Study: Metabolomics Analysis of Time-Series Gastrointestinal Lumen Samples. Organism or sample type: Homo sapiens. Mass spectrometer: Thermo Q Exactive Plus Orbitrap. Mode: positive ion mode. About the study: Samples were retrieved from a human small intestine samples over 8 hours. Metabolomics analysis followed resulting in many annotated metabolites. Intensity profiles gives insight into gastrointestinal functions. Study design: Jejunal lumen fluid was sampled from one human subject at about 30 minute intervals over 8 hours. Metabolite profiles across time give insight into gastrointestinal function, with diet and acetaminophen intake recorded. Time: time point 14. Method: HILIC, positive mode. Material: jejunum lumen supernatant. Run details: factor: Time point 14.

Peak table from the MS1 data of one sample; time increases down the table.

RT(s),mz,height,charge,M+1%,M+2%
313,392.2553,1.3e6,1,22,-
313,465.3334,6.9e5,1,30,-
313,282.1555,5.9e5,1,7,-
313,699.2864,4.8e5,1,51,-
313,100.1123,4.3e5,-,-,-
313,520.2715,4.2e5,1,31,-
314,136.0761,2.5e6,1,9,-
314,125.0794,2.0e6,-,-,-
314,124.0871,4.6e5,-,-,-
314,168.1024,4.3e5,-,-,-
314,493.3650,4.2e5,1,29,-
314,214.1444,4.2e5,-,-,-
314,508.3768,3.3e5,-,-,-
315,88.1123,1.8e6,-,-,-
315,77.0388,1.7e6,-,-,-
315,206.1029,2.5e5,-,-,-
315,366.1783,4.2e5,-,-,-
315,129.1025,4.1e5,-,-,-
315,431.3853,3.5e5,-,-,-
316,128.0822,4.7e5,-,-,-
316,165.0916,3.5e5,-,-,-
316,60.0447,1.2e6,-,-,-
316,202.0867,7.8e5,1,14,-
316,236.1286,4.2e5,1,18,-
316,297.1204,2.4e5,-,-,-
317,204.1026,1.1e6,1,15,-
317,61.0400,4.6e5,-,-,-
317,222.1131,3.1e5,-,-,-
318,86.0966,8.8e5,1,4,-
318,299.1245,5.0e5,-,-,-
318,92.0371,4.7e5,-,-,-
319,88.1123,1.8e6,1,7,-
319,255.1134,9.9e5,1,17,-
319,717.5922,8.8e5,1,50,-
319,203.1394,3.9e5,-,-,-
319,209.0928,2.7e5,-,-,-
319,179.1184,2.6e5,-,-,-
319,182.0817,2.5e5,-,-,-
319,180.1023,1.0e6,1,16,-
319,209.1290,6.8e5,1,16,-
319,214.1487,6.4e5,-,-,-
319,226.1193,5.7e5,-,-,-
319,112.0508,4.9e5,-,-,-
319,258.1090,4.9e5,-,-,-
319,258.2072,4.2e5,-,-,-
319,275.1398,3.1e5,-,-,-
320,220.0974,3.8e5,-,-,-
320,464.2840,2.2e6,1,30,-
320,108.1323,2.2e6,-,-,-
320,381.3121,7.6e5,1,31,-
320,392.2554,7.0e5,1,26,-
320,545.3627,3.5e5,-,-,-
321,146.9807,1.0e6,-,-,-
321,247.1665,8.3e5,-,-,-
321,112.1575,7.5e5,-,-,-
321,103.8144,2.7e5,-,-,-
321,158.0816,2.4e5,-,-,-
321,88.1123,1.7e6,-,-,-
321,162.1128,1.4e6,-,-,-
321,105.1043,1.1e6,-,-,-
321,114.0916,7.0e5,-,-,-
321,461.3745,4.2e5,-,-,-
321,529.2952,3.9e5,-,-,-
321,438.2987,3.1e5,-,-,-
322,214.0344,5.9e5,-,-,-
322,60.0811,2.7e5,-,-,-
322,379.2963,7.0e5,1,29,-
323,186.0766,5.4e5,-,-,-
323,514.3209,7.3e5,1,33,-
323,531.3475,5.5e5,1,38,-
323,478.2995,5.2e5,1,38,-
323,496.3103,3.4e5,-,-,-
324,288.1925,2.3e6,1,13,-
324,485.2618,9.1e5,1,23,-
324,233.1504,2.8e5,-,-,-
324,77.0388,1.7e6,-,-,-
324,60.0447,1.1e6,-,-,-
324,214.0325,6.4e5,-,-,-
324,214.0745,5.3e5,-,-,-
324,508.3760,2.9e5,-,-,-
324,507.2435,2.5e5,-,-,-
324,434.2034,2.5e5,-,-,-
324,197.1289,2.4e5,-,-,-
325,102.1280,1.7e6,-,-,-
325,481.3284,5.0e5,-,-,-
325,692.4495,3.4e5,1,47,-
325,137.0462,2.2e6,1,6,-
325,152.1074,1.0e6,1,10,-
325,208.1338,5.2e5,-,-,-
326,568.3413,1.1e6,1,36,13
326,395.2915,1.7e6,1,24,-
326,402.2862,1.2e6,1,19,-
326,506.3488,9.8e5,1,37,-
326,472.3044,5.2e5,1,28,-
326,551.4070,4.8e5,1,31,-
327,74.0966,1.6e6,1,5,-
327,400.2705,3.5e5,1,29,-
327,259.1482,3.1e5,-,-,-
327,236.1286,2.7e5,-,-,-
327,200.1651,2.5e5,-,-,-
327,275.1110,2.4e5,-,-,-
327,90.0552,2.4e5,-,-,-
327,546.3572,1.3e6,1,33,-
327,226.1445,8.4e5,1,13,-
327,385.3438,5.2e5,1,26,-
327,524.3728,3.4e5,-,-,-
327,85.0762,2.6e5,-,-,-
328,293.1867,2.5e5,-,-,-
328,124.0760,1.5e6,-,-,-
328,208.0973,3.6e5,-,-,-
329,542.3253,5.0e5,1,33,-
329,243.1136,3.4e5,1,23,-
329,137.0713,3.3e5,-,-,-
329,204.1026,2.9e5,-,-,-
329,383.3278,1.9e6,1,24,-
329,510.3567,1.5e6,1,30,-
329,152.0710,4.6e5,-,-,-
329,214.1502,4.3e5,-,-,-
329,162.0553,2.8e5,-,-,-
329,258.2074,2.5e5,-,-,-
330,234.1356,1.6e6,1,11,-
330,74.0966,1.6e6,-,-,-
330,393.2756,4.1e5,1,20,-
330,237.0878,3.9e5,-,-,-
330,205.0977,3.6e5,-,-,-
330,139.0870,2.4e5,-,-,-
330,72.0810,2.2e6,-,-,-
330,499.3042,5.8e5,-,-,-
330,481.2938,3.2e5,-,-,-
330,528.3005,2.4e5,-,-,-
331,77.0387,1.7e6,-,-,-
331,384.1510,5.2e5,-,-,-
331,545.3636,2.0e6,-,-,-
331,522.2873,5.4e5,1,24,-
331,226.1809,3.8e5,-,-,-
331,264.1351,3.2e5,-,-,-
331,544.2412,2.6e5,-,-,-
332,91.0544,9.5e5,-,-,-
332,129.3335,8.9e5,-,-,-
332,105.0701,6.8e5,-,-,-
332,126.0223,6.2e5,-,-,-
332,214.1457,5.9e5,-,-,-
332,119.0858,3.9e5,-,-,-
332,129.5813,3.7e5,-,-,-
332,381.3121,3.3e5,-,-,-
332,208.0643,2.8e5,-,-,-
332,145.1015,2.6e5,-,-,-
332,246.1131,2.4e5,-,-,-
332,218.1393,2.4e5,-,-,-
332,359.3278,2.4e5,-,-,-
332,129.5842,2.4e5,-,-,-
332,129.3304,1.4e6,-,-,-
332,116.0686,1.2e6,-,-,-
332,125.0738,1.1e6,-,-,-
332,558.3586,1.1e6,1,29,-
332,485.2895,9.0e5,1,23,-
332,116.0712,7.4e5,-,-,-
332,568.3411,6.5e5,1,51,-
332,125.0768,6.5e5,-,-,-
332,120.5712,5.7e5,-,-,-
332,115.0545,3.3e5,-,-,-
332,120.5740,3.1e5,-,-,-
332,116.3195,3.1e5,-,-,-
332,500.5062,3.0e5,-,-,-
332,125.3247,2.9e5,-,-,-
332,128.0624,2.9e5,-,-,-
332,499.3216,2.7e5,-,-,-
333,60.0447,1.1e6,-,-,-
333,494.3252,8.8e5,1,33,-
333,84.0810,8.7e5,-,-,-
333,546.3666,7.8e5,-,-,-
333,591.3193,2.0e6,1,38,-
333,544.3412,1.7e6,1,22,-
333,593.3351,1.8e6,1,41,-
333,138.0917,1.4e6,-,-,-
333,214.0295,3.2e5,-,-,-
333,515.3167,2.9e5,-,-,-
333,547.3611,2.9e5,-,-,-
334,206.0817,7.6e5,1,15,-
334,741.2782,7.5e5,1,59,-
334,498.2897,5.6e5,-,-,-
334,104.1074,1.4e6,-,-,-
334,312.1299,6.8e5,-,-,-
334,495.3805,3.2e5,-,-,-
335,448.3068,7.6e5,1,29,-
335,430.2962,4.5e5,1,33,-
335,111.0443,3.0e5,-,-,-
335,195.1135,6.1e5,-,-,-
335,416.3016,4.0e5,-,-,-
335,127.5866,2.9e5,-,-,-
335,431.3853,2.7e5,-,-,-
336,381.3122,4.2e5,1,15,-
336,233.1504,3.9e5,-,-,-
336,130.0827,2.8e5,-,-,-
336,468.3096,2.5e5,-,-,-
336,508.3410,4.6e5,-,-,-
336,124.0873,4.0e5,-,-,-
336,573.3583,3.4e5,1,47,-
337,196.0974,6.2e5,1,10,-
337,184.0739,4.0e5,-,-,-
